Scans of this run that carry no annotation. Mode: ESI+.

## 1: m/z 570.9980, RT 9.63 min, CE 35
{"mz": [529.9741,468.0160,450.0057,433.9528,415.9427,388.0504,376.9076,353.9850,316.9073,298.8970,250.0931,232.0831,214.0725,178.0724,136.0618,97.0288], "I": [98,375,98,92,92,126,160,78,421,101,114,408,72,324,999,119]}

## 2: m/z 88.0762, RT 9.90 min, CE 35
{"mz": [75.9770,72.0817,67.0997], "I": [230,999,213]}

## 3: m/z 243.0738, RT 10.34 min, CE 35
{"mz": [215.1652,213.1900,134.0446,88.0401,84.0450,71.0320], "I": [335,367,794,546,999,275]}

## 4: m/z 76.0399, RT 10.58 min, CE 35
{"mz": [76.0400,63.8284,54.3059], "I": [999,216,225]}

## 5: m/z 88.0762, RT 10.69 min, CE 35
{"mz": [72.0816,60.3773], "I": [999,141]}

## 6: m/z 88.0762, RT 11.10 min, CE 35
{"mz": [72.0815,71.8838,56.0848], "I": [999,219,163]}

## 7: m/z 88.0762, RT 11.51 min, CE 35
{"mz": [72.0816], "I": [999]}

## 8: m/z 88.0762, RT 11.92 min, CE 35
{"mz": [76.9069,72.0815,57.0751,55.9810], "I": [206,999,181,175]}

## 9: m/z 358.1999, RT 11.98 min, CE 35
{"mz": [212.0950], "I": [999]}

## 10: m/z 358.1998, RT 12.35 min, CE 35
{"mz": [212.0949], "I": [999]}

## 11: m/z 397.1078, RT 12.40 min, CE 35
{"mz": [310.3172,289.1638,288.8193,250.0947,227.8725,136.0621,133.1613,97.0289], "I": [366,387,381,642,357,999,366,867]}

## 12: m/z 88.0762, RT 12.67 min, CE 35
{"mz": [72.0814,57.9032,57.5046,56.5246,53.9792], "I": [999,209,198,198,187]}

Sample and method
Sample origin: Mus musculus
MS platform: Thermo Q Exactive Orbitrap
Health: diabetic pregnancy (hyperglycemic)
Material: fetal brain
Genotype: Akita diabetic dam
Time: embryonic day 18
Treatment: 13C-glucose infusion of dam for 3 hours
Run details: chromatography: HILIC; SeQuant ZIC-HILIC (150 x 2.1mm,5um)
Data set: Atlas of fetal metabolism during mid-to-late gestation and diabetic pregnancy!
